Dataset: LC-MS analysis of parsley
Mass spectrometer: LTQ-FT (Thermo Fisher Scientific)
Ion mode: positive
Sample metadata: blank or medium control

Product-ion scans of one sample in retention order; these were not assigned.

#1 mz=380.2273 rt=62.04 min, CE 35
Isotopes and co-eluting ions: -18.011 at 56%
<peaks>
121.1254=67;
140.9357=59;
192.9189=77;
296.1880=58;
296.9384=136;
309.0642=120;
320.0871=135;
323.1378=77;
334.3466=62;
339.2086=99;
344.6983=85;
361.6726=129;
362.3811=999;
363.1561=238
</peaks>

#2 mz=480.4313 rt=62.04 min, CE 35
<peaks>
166.9624=410;
223.0323=332;
228.2010=316;
300.0918=378;
303.0581=272;
363.0345=472;
420.2750=378;
423.4124=657;
434.0698=318;
437.3958=220;
438.9848=509;
448.8071=210;
462.2660=859;
463.2398=999
</peaks>

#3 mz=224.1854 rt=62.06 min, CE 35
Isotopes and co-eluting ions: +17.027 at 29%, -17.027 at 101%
<peaks>
178.0955=43;
182.9303=999;
200.8781=58;
206.1427=49;
207.0627=978;
208.1080=291
</peaks>

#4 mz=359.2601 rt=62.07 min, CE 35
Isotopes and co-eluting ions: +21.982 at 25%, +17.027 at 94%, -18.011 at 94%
<peaks>
211.1594=61;
251.1623=53;
271.1116=73;
313.0299=60;
323.2065=108;
341.1563=999;
342.1896=68
</peaks>

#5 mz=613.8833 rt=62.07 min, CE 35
<peaks>
253.3022=359;
337.3427=369;
365.3497=565;
417.4113=404;
464.9979=358;
539.7152=383;
553.6948=616;
555.1859=335;
568.3090=417;
578.3078=348;
579.3932=494;
582.9869=999;
595.5383=562;
596.8335=586
</peaks>

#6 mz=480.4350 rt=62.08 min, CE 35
<peaks>
215.2222=155;
295.0327=155;
398.9929=151;
417.1392=110;
431.0934=199;
435.3759=123;
439.0171=181;
440.3798=114;
442.4781=93;
444.3462=153;
445.0384=246;
448.4977=200;
462.5070=999;
463.1610=611
</peaks>

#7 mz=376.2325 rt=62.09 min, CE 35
<peaks>
190.1149=190;
225.0485=177;
241.0074=254;
280.9153=187;
300.7642=288;
303.2927=220;
320.1306=172;
330.3332=289;
334.9328=285;
340.3719=304;
341.0906=461;
347.2275=169;
358.2496=999;
359.0952=565
</peaks>

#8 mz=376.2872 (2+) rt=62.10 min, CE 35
<peaks>
189.1975=121;
191.9218=74;
246.3238=154;
312.4263=110;
314.4557=124;
317.0279=88;
320.1412=103;
330.1890=133;
334.6786=136;
340.9713=248;
344.9253=83;
358.1635=482;
359.0784=999;
367.9173=107
</peaks>

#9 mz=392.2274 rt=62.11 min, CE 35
<peaks>
148.9734=999;
150.0758=372;
166.9037=302;
168.0108=164;
261.2644=134;
278.8868=322;
279.8652=210;
343.4142=79;
346.2388=46;
348.0543=52;
351.0977=70;
355.8033=46;
374.2169=190;
375.1953=202
</peaks>

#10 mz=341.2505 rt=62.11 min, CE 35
<peaks>
135.0693=48;
209.2309=40;
323.2289=999
</peaks>

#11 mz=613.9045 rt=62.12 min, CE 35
<peaks>
267.1087=562;
311.3074=391;
367.3995=548;
415.2264=371;
453.2056=457;
467.1274=743;
469.3177=513;
484.3257=330;
525.3923=331;
539.4396=707;
555.5894=639;
572.7911=329;
595.6417=999;
605.7266=679
</peaks>

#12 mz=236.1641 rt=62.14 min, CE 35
<peaks>
151.0191=90;
166.0784=999
</peaks>

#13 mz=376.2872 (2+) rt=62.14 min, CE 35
<peaks>
199.0061=98;
288.1783=133;
300.7677=104;
312.9963=104;
327.2172=124;
334.5888=269;
340.4202=163;
341.3686=590;
345.1058=164;
346.0518=151;
358.4630=999;
359.2600=542;
361.5247=169;
367.0921=350
</peaks>

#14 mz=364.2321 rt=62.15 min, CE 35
<peaks>
112.9995=84;
122.9266=163;
169.0292=127;
222.0316=82;
262.2376=58;
279.2659=79;
301.0723=170;
305.2713=72;
306.3128=181;
323.2448=103;
329.0267=164;
333.1052=67;
346.2608=999;
347.2473=286
</peaks>

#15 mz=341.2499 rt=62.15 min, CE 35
<peaks>
247.2788=84;
323.2694=999
</peaks>

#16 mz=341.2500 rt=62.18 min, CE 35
<peaks>
120.9662=53;
247.2148=61;
300.0754=42;
305.2947=63;
323.1845=999
</peaks>

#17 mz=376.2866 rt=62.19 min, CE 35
<peaks>
140.0414=86;
207.2458=154;
291.2060=91;
293.2853=120;
312.9822=149;
323.0356=84;
327.1570=163;
330.1868=307;
334.8315=260;
341.0250=443;
345.0809=136;
358.3205=999;
359.3871=552;
361.9557=198
</peaks>

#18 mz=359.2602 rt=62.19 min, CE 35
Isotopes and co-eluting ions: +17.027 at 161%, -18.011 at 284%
<peaks>
141.0962=41;
297.2391=58;
313.0067=76;
323.3257=197;
341.2232=999;
342.1245=44
</peaks>

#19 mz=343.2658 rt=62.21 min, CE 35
<peaks>
325.2221=999
</peaks>

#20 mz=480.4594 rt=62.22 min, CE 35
<peaks>
263.8630=469;
268.9432=403;
331.2625=495;
381.2600=999;
389.7553=450;
407.1017=384;
419.5099=392;
420.5038=513;
422.2623=715;
423.2379=400;
434.3686=433;
445.0972=724;
462.0309=647;
462.8532=940
</peaks>

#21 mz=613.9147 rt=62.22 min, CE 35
<peaks>
195.2215=520;
252.1392=959;
269.1939=376;
357.2429=361;
397.1796=656;
432.2493=404;
467.3567=382;
481.0201=390;
499.3194=377;
523.1306=518;
525.3158=551;
573.1310=392;
595.2557=519;
596.0026=999
</peaks>

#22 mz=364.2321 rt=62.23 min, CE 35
<peaks>
112.9700=151;
122.0943=124;
123.0290=136;
194.0977=104;
239.2246=169;
254.2857=148;
263.2867=107;
265.3166=133;
304.8645=138;
306.2159=206;
315.3381=174;
317.7861=266;
346.2361=999;
347.1651=149
</peaks>

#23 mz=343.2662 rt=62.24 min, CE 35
<peaks>
307.1579=47;
325.2218=999
</peaks>

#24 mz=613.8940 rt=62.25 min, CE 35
<peaks>
220.9892=440;
356.1381=463;
367.3503=932;
369.3575=764;
379.2509=474;
403.2761=502;
408.4457=416;
414.9739=553;
525.4453=439;
526.1599=451;
555.7171=575;
567.8353=669;
595.4386=999;
596.2590=742
</peaks>

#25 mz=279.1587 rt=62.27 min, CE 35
<peaks>
136.9511=89;
138.9137=91;
149.1110=169;
166.9363=99;
191.0815=86;
193.1241=281;
201.0800=190;
204.7708=999;
219.1224=88;
221.1625=218;
234.9500=301;
237.1221=107;
243.2696=268;
261.2080=398
</peaks>

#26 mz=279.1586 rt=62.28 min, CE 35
<peaks>
94.8959=53;
107.1153=47;
148.9883=234;
193.0471=99;
200.9200=45;
204.9038=999;
209.0693=146;
221.1447=211;
222.9844=56;
233.1814=139;
235.0791=204;
252.8416=104;
261.2128=530;
263.0959=91
</peaks>

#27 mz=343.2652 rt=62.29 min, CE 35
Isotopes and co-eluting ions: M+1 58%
<peaks>
307.1917=54;
325.2769=999
</peaks>

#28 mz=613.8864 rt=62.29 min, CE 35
<peaks>
265.1781=498;
350.8545=364;
369.0649=558;
383.3204=808;
442.2659=578;
453.2819=663;
513.3295=401;
516.8997=636;
531.2558=364;
536.5630=382;
553.5945=414;
595.3235=999;
596.1625=374;
604.1182=418
</peaks>

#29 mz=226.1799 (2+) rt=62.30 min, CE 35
<peaks>
180.1827=49;
208.0575=999
</peaks>

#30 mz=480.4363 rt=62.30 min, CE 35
<peaks>
271.1008=168;
281.1072=336;
337.2107=224;
402.3098=188;
420.3784=726;
421.3884=278;
436.2084=280;
438.1473=186;
444.6949=439;
445.5089=179;
450.5338=318;
452.2990=315;
462.4168=999;
463.4499=253
</peaks>

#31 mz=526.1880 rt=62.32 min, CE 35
<peaks>
264.1790=70;
267.1896=162;
282.1887=999;
283.1007=144;
309.1532=83;
350.3996=118;
359.2081=86;
367.1793=77;
380.7927=79;
390.2444=100;
396.2806=89;
485.1518=75;
507.3297=268;
508.4805=795
</peaks>

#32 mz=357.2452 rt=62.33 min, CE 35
<peaks>
198.9662=48;
311.0613=42;
321.1822=84;
325.3026=43;
339.2122=999
</peaks>

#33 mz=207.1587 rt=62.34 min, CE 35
<peaks>
88.9870=185;
132.9494=451;
145.0674=247;
151.0565=999;
189.1122=79
</peaks>

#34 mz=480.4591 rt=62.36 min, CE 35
<peaks>
213.2547=178;
242.9779=311;
267.2709=280;
341.2270=224;
368.2421=242;
379.3268=182;
417.1608=205;
420.1331=321;
421.2732=234;
423.2361=384;
426.4380=357;
444.3597=575;
462.2547=999;
463.2622=690
</peaks>

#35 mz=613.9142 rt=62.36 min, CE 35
<peaks>
227.0196=295;
277.1993=236;
323.3607=187;
370.3239=365;
481.5162=209;
513.9341=179;
553.1911=272;
555.4507=650;
567.0820=222;
583.4745=231;
585.2115=167;
594.7883=999;
595.5494=482;
596.3519=737
</peaks>

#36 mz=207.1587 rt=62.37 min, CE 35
<peaks>
88.9454=228;
133.0381=590;
144.9909=419;
151.0802=999;
189.0758=158;
190.9936=43
</peaks>

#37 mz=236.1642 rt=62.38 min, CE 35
<peaks>
151.0996=92;
165.9897=999
</peaks>

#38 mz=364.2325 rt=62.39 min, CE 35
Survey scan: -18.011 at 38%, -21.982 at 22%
<peaks>
113.0654=118;
123.1177=131;
152.9410=98;
182.9052=65;
241.1920=116;
266.0524=65;
292.2281=69;
304.1741=141;
305.2256=77;
318.2428=103;
323.0443=70;
329.1465=149;
346.2066=999;
347.1678=98
</peaks>

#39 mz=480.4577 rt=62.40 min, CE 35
<peaks>
177.1666=135;
195.0828=137;
346.0981=165;
363.3722=154;
373.3198=143;
395.1983=191;
406.0730=143;
413.8223=449;
423.3532=133;
433.7360=279;
444.7509=297;
457.0878=275;
462.3000=999;
463.2034=594
</peaks>

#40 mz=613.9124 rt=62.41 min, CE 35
<peaks>
265.1174=418;
339.2217=289;
341.0656=248;
370.7262=283;
425.1766=283;
427.1672=334;
441.2191=918;
465.1435=301;
480.4392=635;
553.3516=409;
578.3596=329;
595.4717=523;
596.2449=999;
597.4517=417
</peaks>

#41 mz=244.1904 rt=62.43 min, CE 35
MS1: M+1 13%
<peaks>
226.1457=999
</peaks>

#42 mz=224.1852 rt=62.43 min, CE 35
<peaks>
182.9774=999;
207.0136=948;
208.0039=269
</peaks>

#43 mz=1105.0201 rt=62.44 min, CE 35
<peaks>
888.5215=153;
924.7356=204;
1087.0225=999
</peaks>

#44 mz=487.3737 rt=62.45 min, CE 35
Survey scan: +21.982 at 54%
<peaks>
225.0925=183;
255.1829=185;
281.0269=169;
299.2350=156;
306.9796=172;
342.9996=169;
355.2673=227;
399.1812=148;
413.1924=277;
441.2768=472;
445.9250=301;
452.3712=162;
469.0847=999;
470.0965=214
</peaks>

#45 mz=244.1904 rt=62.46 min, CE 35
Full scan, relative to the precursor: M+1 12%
<peaks>
226.1489=999
</peaks>

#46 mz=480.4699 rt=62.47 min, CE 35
<peaks>
223.0979=154;
325.2223=180;
344.2954=130;
350.7631=138;
406.9574=191;
418.2809=149;
421.1332=142;
422.4665=183;
426.7394=462;
439.1480=273;
444.9929=199;
462.3289=999;
463.3213=799;
471.8647=204
</peaks>

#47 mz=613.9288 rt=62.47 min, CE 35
<peaks>
282.2401=360;
309.3566=443;
353.3428=470;
367.0669=333;
409.2510=285;
425.3126=583;
441.4263=277;
455.3282=279;
465.2220=350;
467.4722=398;
540.3799=317;
571.4180=290;
595.3633=999;
596.4950=281
</peaks>

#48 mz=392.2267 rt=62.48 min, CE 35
<peaks>
123.1383=42;
148.9772=999;
150.0428=454;
167.0266=162;
167.9857=75;
168.9954=50;
279.1234=144;
280.0714=117;
342.9702=53;
357.1184=134;
374.3424=331;
375.4239=56
</peaks>

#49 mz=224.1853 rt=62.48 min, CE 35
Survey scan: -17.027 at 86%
<peaks>
178.0326=46;
182.8972=988;
200.8024=58;
206.9538=999;
208.0645=269
</peaks>

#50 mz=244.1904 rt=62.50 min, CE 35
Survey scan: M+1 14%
<peaks>
226.1057=999
</peaks>

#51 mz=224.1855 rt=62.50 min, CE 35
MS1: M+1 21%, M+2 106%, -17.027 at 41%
<peaks>
178.2041=42;
182.8759=999;
200.7890=86;
206.2399=85;
207.0916=801;
208.0985=277
</peaks>

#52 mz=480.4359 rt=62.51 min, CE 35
<peaks>
155.0433=305;
296.8092=471;
305.2856=361;
326.9579=298;
354.3987=809;
406.9614=298;
418.5049=299;
421.0928=341;
423.1196=804;
436.3309=462;
444.8014=635;
461.8751=999;
462.8454=969;
470.8643=395
</peaks>

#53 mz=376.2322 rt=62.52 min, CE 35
<peaks>
138.8847=184;
140.8540=197;
192.9550=147;
272.7983=241;
301.3298=172;
313.2365=193;
313.9016=281;
327.1622=572;
330.0552=193;
341.3166=489;
347.7451=201;
357.7061=807;
358.3784=919;
359.0320=999
</peaks>

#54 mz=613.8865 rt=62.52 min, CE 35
<peaks>
194.9447=405;
367.3707=493;
371.3778=684;
381.3372=477;
455.2106=872;
481.2681=653;
493.2484=558;
497.7643=999;
525.6691=533;
539.6138=651;
542.4805=555;
553.4439=416;
594.9349=783;
595.7734=473
</peaks>

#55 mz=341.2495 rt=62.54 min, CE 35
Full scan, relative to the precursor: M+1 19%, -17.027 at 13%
<peaks>
135.1008=49;
247.2097=72;
305.2415=40;
323.2195=999
</peaks>

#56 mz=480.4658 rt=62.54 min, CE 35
<peaks>
140.9945=276;
179.1951=184;
197.0616=214;
350.3379=182;
364.0226=250;
367.4114=219;
398.8918=187;
404.2591=154;
422.1223=196;
434.0699=285;
445.3157=280;
462.2461=918;
463.1380=999;
472.2802=317
</peaks>

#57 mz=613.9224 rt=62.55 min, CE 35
<peaks>
295.0464=424;
296.8282=272;
312.1124=198;
323.2683=204;
393.4838=225;
481.1619=221;
497.2896=191;
527.2927=245;
531.0704=172;
532.0497=164;
540.5776=177;
566.3224=171;
577.9234=184;
595.2989=999
</peaks>

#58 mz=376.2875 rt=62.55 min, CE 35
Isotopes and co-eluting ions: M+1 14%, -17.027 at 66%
<peaks>
108.9364=78;
157.1247=115;
169.0254=149;
178.9785=112;
213.0052=87;
222.0453=105;
299.3059=117;
313.2622=167;
326.8642=278;
340.6797=464;
341.3510=505;
358.0989=851;
359.1062=999;
367.0600=89
</peaks>

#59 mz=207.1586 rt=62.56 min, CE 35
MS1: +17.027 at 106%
<peaks>
88.9416=198;
133.0362=421;
144.9572=280;
150.9518=999;
189.1510=53
</peaks>

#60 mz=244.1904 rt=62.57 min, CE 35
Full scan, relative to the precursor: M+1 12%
<peaks>
227.1462=999
</peaks>

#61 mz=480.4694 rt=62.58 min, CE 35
<peaks>
181.0361=150;
225.8480=134;
288.8606=125;
321.0621=143;
331.0477=132;
393.1889=475;
405.4830=150;
409.0223=131;
431.2274=352;
443.9635=137;
445.0634=384;
451.2041=165;
462.2024=999;
463.4221=137
</peaks>

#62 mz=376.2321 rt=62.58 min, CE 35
<peaks>
122.8795=105;
167.0360=88;
194.2272=58;
224.1518=71;
230.0535=59;
269.1074=57;
277.1989=101;
283.9355=85;
312.9641=56;
317.3434=72;
327.0299=204;
341.2135=156;
358.3122=999;
359.3470=508
</peaks>

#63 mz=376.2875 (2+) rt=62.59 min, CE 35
<peaks>
152.6875=210;
169.0564=143;
207.1288=221;
219.2657=147;
231.2184=131;
312.7585=159;
315.5477=150;
322.9928=171;
334.3225=382;
335.1461=180;
340.4670=355;
341.0762=472;
358.1411=941;
359.0839=999
</peaks>

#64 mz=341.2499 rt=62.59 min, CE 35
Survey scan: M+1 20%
<peaks>
305.3292=41;
323.2695=999
</peaks>

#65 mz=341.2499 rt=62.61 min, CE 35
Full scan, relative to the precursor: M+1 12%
<peaks>
323.2254=999
</peaks>

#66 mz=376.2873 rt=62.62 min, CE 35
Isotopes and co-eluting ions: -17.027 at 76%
<peaks>
152.9346=226;
216.9868=95;
241.2117=179;
257.1678=87;
293.1584=132;
298.8905=80;
327.2152=375;
341.0177=556;
345.2180=163;
358.3195=999;
359.0060=603;
359.6857=74;
363.7980=120;
367.2072=99
</peaks>

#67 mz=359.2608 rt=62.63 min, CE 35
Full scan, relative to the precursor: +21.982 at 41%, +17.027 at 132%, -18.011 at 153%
<peaks>
245.2077=57;
263.3026=54;
271.0316=50;
284.9154=64;
313.2794=48;
323.3077=439;
341.2355=999;
342.1869=72
</peaks>

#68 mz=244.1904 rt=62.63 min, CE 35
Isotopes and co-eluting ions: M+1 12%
<peaks>
213.1422=49;
227.1862=999
</peaks>

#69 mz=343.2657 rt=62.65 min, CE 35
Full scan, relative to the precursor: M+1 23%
<peaks>
307.2448=51;
325.2119=999
</peaks>

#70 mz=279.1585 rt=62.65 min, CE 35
<peaks>
149.0530=319;
166.8972=42;
193.0607=60;
195.0846=54;
204.8228=999;
207.2290=46;
219.1287=43;
221.0445=248;
235.0666=197;
237.0235=78;
243.2819=73;
251.1901=54;
261.2343=248;
262.9457=105
</peaks>

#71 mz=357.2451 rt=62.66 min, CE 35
<peaks>
245.2919=43;
321.1027=86;
339.2025=999
</peaks>

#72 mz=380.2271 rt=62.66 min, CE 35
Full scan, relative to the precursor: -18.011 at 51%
<peaks>
122.9651=63;
141.1132=63;
145.1731=78;
180.1091=70;
207.0896=80;
217.9453=69;
245.0233=91;
277.2864=138;
287.3327=115;
299.3365=68;
309.1187=156;
339.1299=316;
362.1514=999;
363.0299=124
</peaks>

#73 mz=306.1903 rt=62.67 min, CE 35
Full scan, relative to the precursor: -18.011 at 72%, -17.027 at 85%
<peaks>
112.9081=235;
169.1316=63;
242.7840=131;
246.2197=85;
257.2430=78;
259.9474=132;
263.9983=73;
265.0205=304;
271.1397=252;
275.0568=61;
278.0991=50;
285.7338=137;
288.1586=640;
289.0927=999
</peaks>

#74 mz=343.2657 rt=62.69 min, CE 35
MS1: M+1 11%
<peaks>
325.2197=999
</peaks>

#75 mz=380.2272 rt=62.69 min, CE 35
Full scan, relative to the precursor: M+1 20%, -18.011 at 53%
<peaks>
123.1118=116;
133.9907=41;
137.1689=109;
140.9349=43;
167.0681=52;
182.0235=67;
228.1618=54;
289.3506=47;
316.7842=45;
334.3331=77;
339.0969=200;
362.3127=999;
363.2030=356
</peaks>

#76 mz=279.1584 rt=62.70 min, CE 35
<peaks>
123.0544=77;
135.0524=68;
149.0800=246;
166.9652=130;
191.1526=57;
193.0862=176;
204.8796=999;
207.1237=45;
221.1230=223;
233.0880=53;
235.1248=208;
243.1586=52;
252.9048=62;
261.0904=289
</peaks>

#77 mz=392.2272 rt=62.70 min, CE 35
<peaks>
148.9469=999;
149.9275=626;
167.0163=289;
168.0369=53;
170.8806=52;
235.0243=48;
260.2845=157;
278.9762=181;
280.0590=326;
337.2289=46;
346.3995=66;
356.9536=54;
374.2170=379;
375.0807=305
</peaks>

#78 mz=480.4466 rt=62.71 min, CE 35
<peaks>
220.0848=225;
226.9055=99;
267.2080=128;
325.2957=169;
341.3371=306;
349.4010=107;
382.1663=103;
427.4216=218;
434.3829=102;
439.0785=216;
445.1338=400;
451.4698=258;
462.4250=999;
463.2454=223
</peaks>

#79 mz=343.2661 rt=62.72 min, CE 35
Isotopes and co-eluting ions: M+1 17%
<peaks>
307.2820=46;
325.1866=999
</peaks>

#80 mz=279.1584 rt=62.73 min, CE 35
<peaks>
109.1255=53;
149.0399=218;
166.9801=68;
193.0567=100;
204.8785=999;
207.0457=76;
221.1430=235;
225.0634=55;
233.0317=65;
234.8635=330;
238.0635=54;
243.1502=96;
253.1289=53;
263.0443=226
</peaks>

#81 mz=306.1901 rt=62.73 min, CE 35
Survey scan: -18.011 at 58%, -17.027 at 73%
<peaks>
100.9830=172;
113.0786=314;
145.1797=185;
168.9751=119;
213.1367=128;
216.9913=143;
243.0517=164;
256.9259=186;
259.8924=114;
264.8340=419;
271.2289=265;
288.0318=999;
289.0094=872;
298.2549=125
</peaks>

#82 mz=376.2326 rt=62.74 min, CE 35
<peaks>
114.9691=77;
181.1570=157;
183.0198=106;
230.2245=73;
311.2161=98;
325.2533=88;
326.2398=69;
329.8164=99;
335.0851=123;
340.7137=590;
342.1777=96;
352.8858=99;
358.3524=999;
359.2562=241
</peaks>

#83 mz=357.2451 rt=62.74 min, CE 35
<peaks>
197.0524=47;
223.2759=48;
299.1699=72;
323.1929=62;
341.2602=999;
350.0616=43
</peaks>

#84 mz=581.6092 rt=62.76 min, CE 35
<peaks>
351.2802=725;
381.3558=260;
411.1217=243;
434.9510=566;
450.8562=308;
493.3854=619;
503.4520=217;
512.0247=230;
516.2551=425;
519.5742=256;
534.9453=263;
537.1167=233;
563.0759=999;
564.1286=668
</peaks>

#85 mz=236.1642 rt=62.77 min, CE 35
<peaks>
150.9950=78;
166.0134=999
</peaks>

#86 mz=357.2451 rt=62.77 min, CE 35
<peaks>
263.2070=50;
269.1234=45;
321.2557=136;
339.2657=999
</peaks>

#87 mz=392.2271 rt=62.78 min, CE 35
<peaks>
112.9085=100;
148.9762=999;
149.9790=734;
166.8538=427;
167.9025=308;
207.0232=70;
275.8321=75;
278.0336=97;
278.8575=135;
280.1105=272;
320.3697=67;
345.8286=99;
374.3749=379;
375.3537=137
</peaks>

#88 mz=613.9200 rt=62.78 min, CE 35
<peaks>
363.0259=380;
381.1246=715;
439.3748=377;
455.3473=574;
487.3627=448;
539.5649=699;
555.7213=999;
565.5511=492;
568.4467=814;
569.7018=446;
572.3720=645;
577.4271=402;
595.6801=496;
597.3088=446
</peaks>

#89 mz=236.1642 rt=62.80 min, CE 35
<peaks>
151.0374=86;
166.0032=999
</peaks>

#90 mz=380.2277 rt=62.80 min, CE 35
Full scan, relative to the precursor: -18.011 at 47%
<peaks>
147.1422=104;
161.9904=75;
237.1390=127;
256.2025=78;
256.9850=130;
296.9392=75;
322.1783=90;
335.1768=85;
344.8928=181;
353.3750=116;
357.2766=78;
362.2040=999;
363.0840=399;
371.2701=144
</peaks>

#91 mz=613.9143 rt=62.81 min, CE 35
<peaks>
271.2719=169;
308.9802=206;
337.1381=221;
367.0614=177;
372.6613=176;
422.3557=195;
440.7769=177;
458.0623=218;
482.3754=304;
510.9488=175;
554.4968=172;
555.3741=420;
595.2044=999;
596.3795=246
</peaks>
